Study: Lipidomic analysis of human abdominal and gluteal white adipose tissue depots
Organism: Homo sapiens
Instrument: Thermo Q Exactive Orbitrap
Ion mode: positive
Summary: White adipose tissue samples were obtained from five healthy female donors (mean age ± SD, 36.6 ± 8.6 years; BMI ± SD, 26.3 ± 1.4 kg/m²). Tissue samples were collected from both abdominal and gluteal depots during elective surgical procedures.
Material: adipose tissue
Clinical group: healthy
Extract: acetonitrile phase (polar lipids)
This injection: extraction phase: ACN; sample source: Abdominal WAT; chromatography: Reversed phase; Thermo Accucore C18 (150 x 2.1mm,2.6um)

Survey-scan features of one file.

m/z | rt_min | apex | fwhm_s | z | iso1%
306.3006 | 3.20 | 1.3e5 | 37 | - | -
414.8685 | 3.20 | 8.9e4 | 128 | - | -
456.2307 | 3.20 | 7.5e4 | 13 | - | -
447.9050 | 3.20 | 7.4e4 | 56 | - | -
307.8575 | 3.20 | 6.0e4 | 115 | - | -
460.3647 | 3.20 | 5.8e4 | 43 | - | -
504.8602 | 3.20 | 5.1e4 | 21 | - | -
437.8761 | 3.20 | 4.8e4 | 56 | - | -
261.1121 | 3.20 | 4.7e4 | 93 | - | -
398.3638 | 3.20 | 4.6e4 | 11 | - | -
269.1753 | 3.20 | 4.2e4 | 40 | - | -
426.8423 | 3.20 | 4.1e4 | 64 | - | -
363.3110 | 3.24 | 5.1e5 | 13 | - | -
518.3230 | 3.24 | 3.2e5 | 19 | - | -
384.3112 | 3.24 | 1.5e5 | 13 | - | -
501.3566 | 3.24 | 1.2e5 | 13 | - | -
379.9174 | 3.24 | 8.9e4 | 67 | - | -
356.3895 | 3.24 | 7.5e4 | 85 | - | -
368.2205 | 3.24 | 6.3e4 | 59 | - | -
493.1236 | 3.24 | 5.3e4 | 61 | - | -
618.3495 | 3.24 | 3.6e4 | 16 | - | -
412.3063 | 3.29 | 2.2e5 | 16 | - | -
311.2564 | 3.29 | 2.0e5 | 56 | - | -
352.2467 | 3.29 | 1.3e5 | 64 | - | -
334.3320 | 3.29 | 1.2e5 | 19 | - | -
579.9294 | 3.29 | 9.0e4 | 51 | - | -
420.8859 | 3.29 | 8.5e4 | 56 | - | -
358.8548 | 3.29 | 7.1e4 | 85 | - | -
623.9556 | 3.29 | 7.0e4 | 59 | - | -
659.2882 | 3.29 | 6.2e4 | 22 | - | -
322.1863 | 3.29 | 5.5e4 | 123 | - | -
513.8901 | 3.29 | 5.2e4 | 59 | - | -
416.3742 | 3.29 | 4.9e4 | 16 | - | -
334.8764 | 3.29 | 4.7e4 | 85 | - | -
548.3481 | 3.29 | 4.0e4 | 22 | - | -
427.2465 | 3.33 | 7.9e4 | 19 | - | -
352.8982 | 3.33 | 7.4e4 | 104 | - | -
477.3592 | 3.33 | 7.0e4 | 22 | - | -
429.2622 | 3.33 | 6.6e4 | 35 | - | -
646.3812 | 3.33 | 6.0e4 | 117 | - | -
430.3899 | 3.38 | 5.3e5 | 13 | - | -
404.3012 | 3.38 | 4.6e5 | 16 | - | -
454.2928 | 3.38 | 3.4e5 | 13 | - | -
695.4273 | 3.42 | 4.2e5 | 19 | - | -
372.3477 | 3.42 | 2.4e5 | 24 | - | -
558.4019 | 3.42 | 1.8e5 | 21 | - | -
502.3750 | 3.42 | 1.4e5 | 409 | - | -
313.3664 | 3.42 | 1.4e5 | 222 | - | -
287.1490 | 3.42 | 1.2e5 | 27 | - | -
839.3730 | 3.47 | 4.5e5 | 11 | - | -
836.5046 | 3.47 | 3.9e5 | 13 | 1 | 50
421.3532 | 3.47 | 3.1e5 | 13 | - | -
760.5800 | 3.47 | 2.8e5 | 21 | - | -
480.3092 | 3.51 | 4.7e5 | 11 | 1 | 35
466.4111 | 3.51 | 2.9e5 | 16 | - | -
756.4880 | 3.51 | 2.7e5 | 13 | - | -
804.6035 | 3.51 | 1.6e5 | 16 | - | -
408.2866 | 3.51 | 1.5e5 | 200 | - | -
505.3549 | 3.51 | 1.1e5 | 230 | - | -
373.2956 | 3.51 | 1.0e5 | 27 | - | -
270.2150 | 3.51 | 8.3e4 | 126 | - | -
320.3165 | 3.51 | 7.7e4 | 48 | - | -
716.5542 | 3.55 | 3.8e5 | 24 | 1 | 46
422.3849 | 3.55 | 2.2e5 | 21 | - | -
682.3645 | 3.60 | 5.0e5 | 62 | 1 | 38
377.3268 | 3.60 | 4.9e5 | 24 | - | -
637.3065 | 3.60 | 3.2e5 | 51 | 1 | 35
375.3226 | 3.60 | 2.7e5 | 208 | - | -
408.2309 | 3.60 | 1.6e5 | 126 | - | -
286.2746 | 3.60 | 1.6e5 | 11 | - | -
356.3895 | 3.60 | 7.7e4 | 102 | - | -
598.4449 | 3.60 | 7.5e4 | 70 | - | -
476.3078 | 3.60 | 6.6e4 | 110 | - | -
337.2355 | 3.64 | 4.0e5 | 11 | - | -
360.3115 | 3.64 | 3.3e5 | 11 | - | -
284.8705 | 3.64 | 1.8e5 | 272 | - | -
332.2802 | 3.64 | 1.4e5 | 8 | - | -
262.8885 | 3.64 | 1.1e5 | 211 | - | -
615.4879 | 3.64 | 8.2e4 | 56 | - | -
331.0029 | 3.64 | 4.1e4 | 14 | - | -
294.8791 | 3.69 | 1.2e5 | 104 | - | -
428.3383 | 3.69 | 9.3e4 | 11 | - | -
442.7921 | 3.69 | 7.6e4 | 78 | - | -
417.8039 | 3.69 | 7.0e4 | 43 | - | -
728.4504 | 3.73 | 2.8e5 | 14 | - | -
602.4434 | 3.73 | 1.2e5 | 11 | - | -
351.3309 | 3.73 | 1.0e5 | 27 | - | -
420.2776 | 3.73 | 9.7e4 | 67 | - | -
439.8169 | 3.73 | 8.4e4 | 331 | - | -
373.9006 | 3.73 | 7.6e4 | 123 | - | -
469.3940 | 3.73 | 6.8e4 | 118 | - | -
311.8692 | 3.73 | 5.5e4 | 22 | - | -
456.2310 | 3.73 | 5.0e4 | 13 | - | -
557.4456 | 3.73 | 4.9e4 | 22 | - | -
642.4720 | 3.78 | 5.9e4 | 62 | - | -
328.0821 | 3.78 | 4.9e4 | 27 | - | -
363.1727 | 3.78 | 4.4e4 | 27 | - | -
471.4534 | 3.82 | 5.3e5 | 14 | 1 | 27
506.3619 | 3.82 | 3.9e5 | 13 | 1 | 32
513.4190 | 3.82 | 6.3e4 | 72 | - | -
